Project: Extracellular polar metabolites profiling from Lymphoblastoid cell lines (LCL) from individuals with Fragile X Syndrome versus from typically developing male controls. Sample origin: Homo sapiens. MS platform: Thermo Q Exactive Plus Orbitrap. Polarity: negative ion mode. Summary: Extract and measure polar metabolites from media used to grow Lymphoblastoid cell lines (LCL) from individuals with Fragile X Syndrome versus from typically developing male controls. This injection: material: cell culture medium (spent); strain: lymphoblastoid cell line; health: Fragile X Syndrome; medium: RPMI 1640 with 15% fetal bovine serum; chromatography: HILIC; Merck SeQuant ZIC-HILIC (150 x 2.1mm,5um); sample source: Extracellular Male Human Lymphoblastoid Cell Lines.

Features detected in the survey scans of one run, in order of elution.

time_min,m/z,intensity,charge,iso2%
9.38,176.046,7.9e4,-,-
9.38,251.105,7.5e4,-,-
9.38,162.030,7.4e4,-,-
9.38,149.035,7.3e4,-,-
9.38,223.073,7.2e4,-,-
9.38,227.105,7.2e4,-,-
9.38,151.061,7.2e4,-,-
9.38,244.084,6.9e4,-,-
9.38,176.057,6.8e4,-,-
9.38,188.093,6.8e4,-,-
9.38,232.084,6.7e4,-,-
9.38,218.104,6.4e4,-,-
9.38,556.943,6.3e4,1,61
9.38,269.116,6.3e4,-,-
9.38,282.111,6.2e4,-,-
9.38,257.116,6.0e4,-,-
9.38,254.105,5.5e4,-,-
9.38,267.100,5.4e4,-,-
9.38,227.068,5.4e4,-,-
9.38,264.101,5.3e4,-,-
9.38,222.078,5.2e4,-,-
9.40,151.983,4.2e5,-,-
9.40,185.931,3.1e5,-,-
9.40,132.905,2.8e5,-,-
9.40,251.910,2.6e5,-,-
9.40,141.959,2.3e5,-,-
9.40,338.942,2.3e5,-,-
9.40,85.998,1.5e5,-,-
9.40,276.941,1.5e5,-,-
9.40,74.006,1.1e5,-,-
9.40,166.061,9.9e4,-,-
9.40,240.015,9.3e4,-,-
9.40,132.019,9.1e4,-,-
9.40,202.934,8.0e4,-,-
9.40,294.952,6.4e4,-,-
9.40,140.045,5.5e4,-,-
9.43,193.035,1.2e5,-,-
9.43,133.059,8.4e4,-,-
9.43,94.003,8.3e4,-,-
9.43,242.016,7.0e4,-,-
9.43,251.944,6.1e4,-,-
9.43,216.853,5.9e4,-,-
9.43,233.078,4.7e4,-,-
9.43,358.975,2.7e5,1,9
9.43,380.957,8.4e4,-,-
9.43,241.020,6.5e4,-,-
9.43,478.935,5.7e4,-,-
9.45,336.994,3.4e5,-,-
9.45,274.872,1.9e5,-,-
9.45,124.006,8.7e4,-,-
9.45,456.953,7.0e4,-,-
9.45,167.996,6.3e4,-,-
9.45,157.013,5.6e4,-,-
9.45,115.050,4.8e4,-,-
9.46,303.083,2.0e5,1,-
9.46,328.937,4.9e4,-,-
9.48,115.002,2.1e5,-,-
9.48,229.012,5.9e4,-,-
9.48,490.890,5.2e4,-,-
9.48,296.820,2.7e5,1,7
9.50,392.913,5.2e4,-,-
9.50,412.870,1.2e5,-,-
9.52,103.002,9.1e4,-,-
9.55,175.984,7.4e4,-,-
9.55,110.999,5.3e4,-,-
9.57,390.901,2.7e5,-,-
9.57,174.946,2.0e5,-,-
9.57,118.950,1.6e5,-,-
9.57,176.927,1.4e5,-,-
9.57,610.800,1.0e5,-,-
9.57,135.944,9.5e4,-,-
9.57,110.043,7.3e4,-,-
9.57,97.057,6.5e4,-,-
9.57,156.056,6.5e4,-,-
9.57,126.018,5.4e4,-,-
9.57,231.006,5.4e4,-,-
9.57,132.945,5.2e4,-,-
9.57,514.825,5.0e4,-,-
9.57,105.018,4.6e4,-,-
9.58,436.828,1.6e5,1,-
9.60,96.971,4.2e5,-,-
9.60,96.964,1.8e5,-,-
9.60,398.886,1.1e5,-,-
9.60,97.972,9.4e4,-,-
9.60,136.961,8.7e4,-,-
9.60,155.035,6.2e4,-,-
9.60,250.856,5.7e4,-,-
9.60,447.818,5.7e4,-,-
9.60,204.088,5.3e4,-,-
9.60,185.117,4.8e4,-,-
9.60,334.880,3.8e5,-,-
9.60,513.823,4.7e4,-,-
9.62,96.972,4.1e5,-,-
9.62,198.917,1.8e5,-,-
9.62,136.948,1.2e5,-,-
9.62,534.805,1.2e5,1,5
9.62,316.869,9.5e4,-,-
9.62,276.861,9.1e4,-,-
9.62,180.066,8.4e4,-,-
9.62,446.821,6.4e4,-,-
9.62,586.855,5.9e4,-,-
9.64,488.878,1.1e5,-,-
9.64,133.007,1.1e5,-,-
9.64,163.024,9.5e4,-,-
9.64,170.899,9.3e4,-,-
9.64,96.977,8.9e4,-,-
9.64,78.935,8.5e4,-,-
9.64,96.962,7.5e4,-,-
9.64,78.950,6.4e4,-,-
9.64,230.997,6.3e4,-,-
9.67,71.012,2.4e5,-,-
9.67,78.955,2.2e5,-,-
9.67,333.059,1.1e5,1,-
9.67,72.992,8.6e4,-,-
9.67,254.067,7.0e4,-,-
9.67,94.037,6.0e4,-,-
9.67,179.046,5.9e4,-,-
9.67,78.951,5.7e4,-,-
9.67,236.056,4.9e4,-,-
9.67,231.006,4.7e4,-,-
9.69,181.071,2.4e5,-,-
9.69,118.950,1.7e5,-,-
9.69,131.045,1.3e5,-,-
9.69,78.965,5.4e4,-,-
9.69,165.018,4.6e4,-,-
9.70,259.022,7.2e4,-,-
9.70,275.022,4.9e4,-,-
9.72,238.977,1.0e5,-,-
9.72,510.860,7.0e4,-,-
9.72,258.992,5.0e4,-,-
9.72,630.819,5.0e4,-,-
9.74,179.046,1.3e5,-,-
9.74,182.996,1.1e5,-,-
9.74,532.843,7.8e4,-,-
9.74,168.990,6.8e4,-,-
9.74,312.172,6.5e4,-,-
9.74,358.985,6.1e4,-,-
9.74,97.058,5.5e4,-,-
9.74,103.039,5.2e4,-,-
9.74,72.008,5.0e4,-,-
9.76,97.028,8.0e4,-,-
9.76,232.939,5.3e4,-,-
9.79,311.169,3.3e5,-,-
9.79,412.883,2.9e5,-,-
9.79,99.007,1.6e5,-,-
9.79,434.864,1.2e5,-,-
9.79,595.145,7.2e4,-,-
9.79,239.077,6.5e4,-,-
9.79,164.071,5.6e4,-,-
9.79,296.895,4.8e4,-,-
9.79,401.069,9.5e4,1,10
9.81,108.019,4.4e5,-,-
9.81,149.046,4.3e5,-,-
9.81,93.008,4.2e5,-,-
9.81,124.050,4.0e5,-,-
9.81,189.077,3.9e5,-,-
9.81,162.066,3.9e5,-,-
9.81,116.070,3.3e5,-,-
9.81,119.024,3.1e5,-,-
9.81,202.073,3.0e5,-,-
9.81,132.029,2.7e5,-,-
9.81,146.071,2.7e5,-,-
9.81,137.035,2.6e5,-,-
9.81,125.023,2.6e5,-,-
9.81,216.089,2.5e5,-,-
9.81,125.034,2.5e5,-,-
9.81,141.018,2.2e5,-,-
9.81,213.089,2.2e5,-,-
9.81,201.077,2.0e5,-,-
9.81,225.089,2.0e5,-,-
9.81,152.045,1.9e5,-,-
9.81,111.019,1.9e5,-,-
9.81,150.030,1.8e5,-,-
9.81,156.056,1.7e5,-,-
9.81,185.082,1.7e5,-,-
9.81,134.071,1.6e5,-,-
9.81,228.089,1.6e5,-,-
9.81,159.029,1.6e5,-,-
9.81,89.013,1.6e5,-,-
9.81,160.062,1.6e5,-,-
9.81,166.061,1.5e5,-,-
9.81,147.030,1.5e5,-,-
9.81,96.055,1.4e5,-,-
9.81,191.057,1.4e5,-,-
9.81,203.093,1.3e5,-,-
9.81,226.073,1.2e5,-,-
9.81,142.040,1.2e5,-,-
9.81,169.051,1.2e5,-,-
9.81,243.100,1.2e5,-,-
9.81,164.082,1.2e5,-,-
9.81,135.066,1.2e5,-,-
9.81,199.073,1.1e5,-,-
9.81,170.046,1.1e5,-,-
9.81,162.077,1.1e5,-,-
9.81,255.100,1.1e5,-,-
9.81,177.040,1.0e5,-,-
9.81,223.073,1.0e5,-,-
9.81,172.051,9.7e4,-,-
9.81,176.082,9.6e4,-,-
9.81,170.996,9.3e4,-,-
